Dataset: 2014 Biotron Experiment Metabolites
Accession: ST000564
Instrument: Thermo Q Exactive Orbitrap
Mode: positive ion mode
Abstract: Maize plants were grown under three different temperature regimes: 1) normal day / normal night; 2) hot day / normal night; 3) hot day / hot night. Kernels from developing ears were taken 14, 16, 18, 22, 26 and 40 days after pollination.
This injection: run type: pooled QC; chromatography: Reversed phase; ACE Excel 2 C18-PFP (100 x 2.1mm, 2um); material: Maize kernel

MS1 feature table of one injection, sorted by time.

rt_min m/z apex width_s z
1.01 275.993 3.4e5 10 -
1.01 243.045 2.5e5 10 -
1.01 208.031 1.5e5 8 -
1.01 221.536 1.1e5 9 -
1.01 276.017 1.0e5 9 -
1.01 149.003 9.5e4 14 -
1.01 121.008 8.2e4 10 -
1.01 369.086 7.5e4 8 -
1.02 191.039 1.1e6 10 2
1.02 502.153 8.9e5 5 1
1.02 176.011 4.5e5 5 -
1.02 199.025 2.6e5 8 -
1.03 427.076 7.7e5 9 1
1.03 172.977 4.9e5 14 -
1.03 220.539 2.3e5 8 -
1.03 397.043 1.4e5 9 -
1.03 433.093 1.3e5 7 -
1.03 167.972 1.2e5 11 -
1.03 150.969 3.5e5 13 -
1.03 212.555 1.2e5 8 -
1.03 108.537 8.9e4 12 -
1.04 170.009 1.3e5 12 -
1.04 146.165 1.1e6 14 1
1.04 141.014 3.2e5 13 -
1.04 113.020 2.5e5 12 -
1.04 240.027 1.4e5 10 -
1.05 149.961 2.4e5 10 -
1.05 272.066 2.1e5 12 -
1.05 187.008 1.3e5 13 -
1.05 138.031 9.8e4 13 -
1.06 124.040 2.1e5 4 -
1.06 115.015 1.5e5 10 -
1.06 260.046 1.2e5 4 -
1.07 521.109 1.5e5 5 -
1.07 443.123 1.3e5 9 -
1.07 521.061 1.0e5 5 -
1.07 246.182 7.9e4 9 -
1.08 460.202 3.8e5 4 1
1.08 531.065 2.9e5 5 1
1.08 339.050 1.2e5 5 -
1.08 325.060 9.2e4 5 -
1.08 146.045 7.9e4 9 -
1.08 515.092 5.2e5 5 1
1.08 172.993 3.8e5 10 -
1.08 127.076 2.0e5 131 -
1.08 177.023 1.8e5 7 -
1.08 242.998 1.6e5 5 -
1.08 86.026 8.3e4 3 -
1.08 359.008 7.6e4 3 -
1.09 204.993 1.8e5 12 -
1.09 217.068 1.0e5 10 -
1.10 144.998 4.2e5 9 -
1.10 168.014 3.7e5 10 -
1.10 164.074 2.4e5 11 -
1.10 211.019 1.8e5 4 -
1.10 196.009 1.7e5 12 -
1.10 344.034 7.7e4 3 -
1.10 236.992 1.7e5 10 -
1.11 118.053 1.6e5 10 -
1.11 248.989 1.0e5 7 -
1.11 247.962 8.2e4 11 -
1.11 236.954 8.2e4 10 -
1.11 293.009 4.1e5 6 -
1.11 441.019 1.5e5 6 -
1.11 256.977 1.1e5 8 -
1.11 135.029 8.5e4 6 -
1.11 422.036 7.7e4 16 -
1.12 197.004 9.7e5 9 -
1.12 190.987 7.3e5 11 -
1.12 322.969 5.1e5 6 1
1.12 234.954 4.7e5 11 -
1.12 208.997 4.4e5 10 -
1.12 321.961 3.2e5 6 -
1.12 324.059 2.9e5 10 -
1.12 214.003 2.7e5 11 -
1.12 184.977 2.7e5 10 -
1.12 233.946 2.7e5 11 -
1.12 232.013 1.8e5 10 -
1.12 176.998 1.4e5 9 -
1.12 126.017 1.4e5 7 -
1.12 291.020 1.0e5 7 -
1.12 339.076 1.0e5 7 -
1.12 155.994 9.2e4 12 -
1.12 229.975 7.4e5 10 1
1.12 221.013 4.9e5 5 -
1.12 312.967 3.1e5 6 -
1.12 131.000 3.1e5 6 -
1.12 89.024 3.0e5 7 -
1.12 137.024 2.5e5 10 -
1.12 206.959 2.1e5 9 -
1.12 228.982 2.0e5 7 -
1.12 332.973 1.1e5 6 -
1.12 127.050 1.0e5 19 -
1.12 277.972 9.8e4 6 -
1.12 152.056 9.7e4 6 -
1.12 246.993 9.3e4 7 -
1.12 239.987 9.0e4 6 -
1.12 287.052 8.3e4 4 -
1.12 160.097 7.5e4 13 -
1.13 203.004 1.7e5 11 -
1.13 117.012 1.4e5 11 -
1.13 334.997 7.6e4 6 -
1.13 125.024 2.3e5 110 -
1.13 249.009 8.7e4 6 -
1.14 154.504 3.7e5 6 2
1.14 118.054 1.4e5 4 -
1.14 118.101 1.4e5 3 -
1.14 328.980 1.1e5 8 -
1.14 324.070 8.9e4 13 -
1.15 178.993 1.1e6 9 1
1.15 140.005 6.7e5 6 -
1.15 176.092 2.5e5 12 -
1.15 141.066 1.4e5 12 -
1.15 105.003 1.0e5 7 -
1.15 170.042 9.8e4 10 -
1.15 193.035 8.8e4 9 -
1.15 107.505 1.7e5 9 -
1.15 114.008 1.6e5 10 -
1.15 270.953 1.2e5 12 -
1.16 175.024 1.9e5 9 -
1.17 183.005 2.1e5 8 -
1.17 187.058 8.0e4 8 -
1.17 114.030 1.2e5 2 -
1.18 242.018 1.1e5 6 -
1.19 174.077 1.4e5 16 -
1.19 145.513 1.1e5 8 -
1.19 214.967 1.1e5 11 -
1.19 172.097 1.1e5 11 -
1.19 203.103 1.0e5 11 -
1.19 181.993 9.6e4 12 -
1.19 215.017 4.9e5 10 -
1.19 131.118 4.9e5 9 -
1.19 126.067 1.5e5 11 -
1.19 232.977 1.2e5 10 -
1.19 119.084 1.1e5 10 -
1.19 240.963 8.6e4 15 -
1.20 175.008 6.5e5 8 2
1.20 130.982 5.8e5 10 -
1.20 210.061 3.5e5 10 -
1.20 89.108 1.4e5 19 -
1.20 279.055 9.6e4 9 -
1.20 300.506 7.7e4 9 -
1.20 349.008 1.3e5 6 -
1.20 247.043 8.7e4 13 -
1.22 142.098 1.8e5 138 -
1.22 129.018 2.2e5 10 -
1.22 114.030 1.2e5 47 -
1.22 590.089 1.2e5 10 -
1.23 141.019 1.0e6 11 -
1.23 428.036 5.8e5 11 1
1.23 194.066 5.3e5 10 -
1.23 239.014 1.3e5 11 -
1.23 95.014 1.2e5 11 -
1.23 128.510 1.0e5 10 -
1.23 101.035 8.4e4 150 -
1.23 321.116 1.0e6 11 1
1.23 113.024 6.6e5 170 -
1.23 146.521 2.5e5 11 -
1.23 196.013 1.5e5 9 -
1.23 349.110 1.2e5 16 -
1.23 189.051 1.2e5 10 -
1.24 221.003 1.1e5 10 -
1.25 256.081 9.8e4 13 -
1.26 126.008 1.4e5 12 -
1.26 254.009 9.9e4 15 -
1.26 224.095 9.0e4 14 -
1.26 337.090 7.6e4 13 -
1.27 331.150 1.0e5 5 -
1.28 138.017 1.2e5 11 -
1.28 271.985 7.7e4 10 -
1.29 211.105 2.1e5 4 -
1.30 149.024 2.8e5 9 -
1.30 260.992 2.4e5 11 -
1.30 143.071 9.6e4 5 -
1.30 115.029 9.4e4 7 -
1.30 91.028 1.7e5 16 -
1.30 166.026 7.6e4 10 -
1.31 261.058 1.7e5 10 -
1.31 103.521 9.2e4 8 -
1.32 174.992 1.0e5 8 -
1.34 347.025 4.6e5 5 1
1.34 157.086 8.2e4 11 -
1.34 408.996 7.8e4 5 -
1.35 130.087 4.9e5 14 -
1.36 191.049 7.6e4 12 -
1.37 219.097 4.2e5 10 -
1.37 148.043 1.3e5 4 -
1.40 148.043 1.5e5 5 -
1.41 257.060 1.3e6 7 2
1.41 189.123 8.2e5 7 1
1.41 497.148 7.2e5 7 1
1.41 492.194 3.5e5 8 1
1.41 265.046 1.6e5 7 2
1.42 118.964 7.5e4 8 -
1.44 102.035 6.3e5 12 -
1.44 70.013 3.7e5 48 -
1.44 91.028 2.5e5 12 -
1.44 81.521 2.3e5 15 -
1.44 104.524 1.2e5 1 -
1.44 149.003 1.1e5 6 -
1.45 177.956 2.6e5 9 -
1.45 167.972 1.1e5 8 -
1.45 172.019 9.9e4 7 -
1.45 139.018 9.3e4 10 -
1.46 172.977 3.6e5 10 -
1.46 155.974 1.8e5 8 -
1.46 164.030 1.5e5 8 -
1.46 162.992 1.5e5 9 -
1.46 173.985 1.2e5 7 -
1.46 169.009 8.9e4 8 -
1.46 158.977 3.5e5 9 -
1.46 129.055 2.5e5 106 -
1.46 149.961 1.8e5 10 -
1.46 181.993 1.7e5 9 -
1.46 214.988 8.4e4 6 -
1.46 121.008 7.5e4 9 -
1.46 158.013 7.5e4 8 -
1.47 141.014 2.5e5 8 -
1.47 200.972 4.2e5 269 -
1.47 143.071 1.1e5 160 -
1.47 157.087 8.2e4 77 -
1.47 200.996 8.2e4 54 -
1.49 113.035 2.7e5 16 -
1.49 177.980 1.6e5 162 -
1.49 134.035 1.0e5 6 -
1.49 81.521 1.4e5 2 -
1.50 158.972 9.1e4 290 -
1.50 234.011 7.8e4 6 -
1.50 104.053 7.1e5 7 1
1.50 172.040 2.7e5 6 -
1.50 157.993 1.5e5 73 -
1.50 96.045 7.7e4 8 -
1.50 135.028 7.6e4 6 -
1.51 124.040 5.3e5 8 1
1.52 151.058 1.1e5 6 -
1.55 185.023 8.1e4 75 -
1.55 81.521 1.6e5 5 -
1.57 140.030 7.4e4 83 -
1.58 265.112 2.5e5 27 -
1.59 88.526 1.2e5 89 -
1.61 307.084 1.1e5 10 -
1.61 158.044 8.9e4 11 -
1.62 137.060 8.2e4 13 -
1.63 129.053 2.9e5 10 -
1.63 91.028 1.9e5 10 -
1.63 190.013 1.9e5 7 -
1.63 251.070 7.8e4 9 -
1.64 174.039 8.5e5 8 1
1.64 111.040 1.6e5 3 -
1.64 104.524 1.5e5 2 -
1.65 152.057 1.4e6 5 1
1.65 150.078 4.6e5 8 -
1.65 206.066 1.2e5 9 -
1.65 330.140 8.8e4 17 -
1.67 335.095 2.4e5 9 1
1.68 173.523 2.3e5 11 -
1.68 179.049 8.6e4 10 -
1.69 346.038 1.4e5 10 -
1.69 352.055 8.4e4 11 -
1.70 330.073 4.9e5 10 -
1.70 162.076 3.0e5 10 -
1.70 100.033 1.5e5 47 -
1.70 104.524 1.3e5 1 -
1.72 182.528 2.4e5 9 -
1.72 146.093 1.3e5 8 -
1.74 81.521 1.3e5 3 -
1.74 118.964 8.1e4 6 -
1.74 162.008 5.0e5 270 -
1.75 223.031 2.2e5 15 -
1.78 123.056 2.3e5 10 -
1.79 370.053 2.2e5 15 1
1.79 120.024 2.2e5 68 -
1.81 211.523 1.3e5 12 -
1.83 214.026 3.9e5 9 -
1.83 96.045 7.4e4 3 -
1.86 91.028 1.8e5 16 -
1.86 112.051 9.0e4 24 -
1.87 156.042 2.9e5 38 -
1.89 220.935 9.2e4 37 -
1.91 134.534 1.0e5 7 -
1.93 131.054 8.4e4 9 -
1.93 81.521 1.5e5 21 -
1.94 152.032 1.6e5 9 -
1.94 153.064 1.5e5 8 -
1.99 143.010 1.6e5 10 -
1.99 131.082 1.3e5 10 -
1.99 157.523 8.1e4 10 -
1.99 169.036 3.6e5 8 -
2.00 114.030 9.9e4 169 -
2.00 272.972 8.0e4 9 -
2.00 187.489 9.9e4 10 -
2.01 136.508 3.2e5 10 -
2.01 122.511 2.9e5 10 -
2.02 276.987 8.8e5 10 1
2.02 157.014 8.6e5 8 1
2.02 236.999 7.1e5 10 1
2.02 248.992 4.0e5 10 1
2.02 146.015 3.0e5 10 -
2.02 264.964 2.7e5 9 -
2.02 291.951 1.9e5 9 -
2.02 230.981 1.5e5 8 -
2.02 173.988 9.9e4 10 -
2.02 290.135 9.0e4 11 -
2.02 139.003 4.9e5 9 1
2.02 308.021 2.6e5 5 -
2.02 219.967 2.1e5 10 -
2.02 168.066 2.1e5 7 -
2.02 423.008 2.0e5 6 -
2.02 155.020 1.9e5 7 2
2.02 438.981 1.3e5 7 -
2.02 134.005 1.3e5 9 -
2.02 409.020 1.1e5 6 -
2.02 437.973 9.0e4 7 -
2.03 255.009 4.1e5 8 -
2.03 166.026 4.1e5 4 -
2.03 287.981 3.6e5 9 -
2.03 292.959 3.3e5 9 -
2.03 242.983 3.0e5 9 -
2.03 290.983 2.8e5 8 -
2.03 131.516 1.8e5 7 -
2.03 262.998 1.7e5 9 -
2.03 292.978 1.3e5 9 -
2.03 267.002 1.3e5 2 -
2.03 294.997 1.2e5 2 -
2.03 132.066 9.7e4 10 -
2.03 189.005 9.5e4 6 -
2.03 258.980 7.5e4 11 -
2.04 111.008 1.5e5 8 -
2.04 272.008 1.3e5 10 -
2.04 154.048 8.0e4 6 -
2.05 176.027 1.1e5 9 -
2.06 157.021 7.6e5 10 -
2.06 298.969 1.1e5 11 -
2.06 261.009 8.4e4 9 -
2.12 364.065 2.2e5 15 1
2.13 139.050 5.0e5 8 1
2.13 97.008 1.6e5 78 -
2.13 91.028 1.5e5 3 -
2.15 101.000 4.0e5 71 -
2.19 81.521 1.4e5 6 -
2.19 137.046 9.1e4 9 -
2.20 159.028 1.0e5 9 -
2.20 232.928 7.7e4 16 -
2.25 126.055 1.3e5 15 -
2.26 81.521 1.5e5 8 -
2.28 96.045 7.7e4 12 -
2.29 100.033 1.2e5 17 -
2.31 120.024 2.2e5 33 -
2.31 91.028 1.8e5 31 -
2.32 154.084 1.1e5 9 -
2.33 86.097 1.1e6 7 1
2.38 175.008 1.1e5 6 -
2.39 224.968 1.0e5 12 -
2.40 120.021 8.2e5 9 -
2.40 156.981 2.2e5 8 -
2.40 209.004 1.5e5 9 -
2.40 226.967 1.4e5 8 -
2.40 112.051 8.2e4 25 -
2.40 162.998 7.2e5 9 1
2.40 220.997 6.6e5 8 -
2.40 198.007 4.8e5 9 1
2.40 207.967 1.7e5 8 -
2.40 216.018 1.5e5 9 -
2.41 118.020 9.7e4 7 -
2.42 141.016 6.1e5 7 1
2.42 129.026 5.9e5 8 -
2.42 174.992 1.3e6 8 -
2.42 202.986 1.3e6 8 1
2.42 181.009 1.1e6 8 1
2.42 275.007 9.6e5 5 1
2.42 218.959 7.2e5 8 1
2.42 119.034 7.0e5 7 -
2.42 147.013 6.4e5 6 -
2.42 193.002 4.8e5 8 -
2.42 198.972 4.6e5 8 -
2.42 213.980 4.3e5 8 -
2.42 190.964 3.6e5 8 -
2.42 235.961 3.5e5 9 -
2.42 365.106 2.8e5 9 1
2.42 207.008 2.0e5 8 -
2.42 298.987 1.9e5 5 -
2.42 281.025 1.9e5 6 -
2.42 290.980 1.4e5 5 -
2.42 307.982 1.3e5 6 -
2.42 244.013 1.2e5 9 -
2.42 208.974 1.1e5 7 -
2.42 239.998 9.4e4 8 -
2.43 108.513 7.9e5 9 -
2.43 216.982 3.7e5 8 -
2.43 138.008 2.6e5 5 -
2.43 254.958 9.2e4 9 -
2.43 205.069 9.0e4 8 -
2.44 272.968 8.5e4 8 -
2.45 126.055 1.2e5 11 -
2.50 81.521 1.3e5 14 -
2.53 141.016 1.3e5 7 -
2.54 126.055 1.1e5 3 -
2.57 130.087 1.9e5 28 -
2.59 142.165 1.3e6 7 1
2.60 81.521 1.8e5 5 -
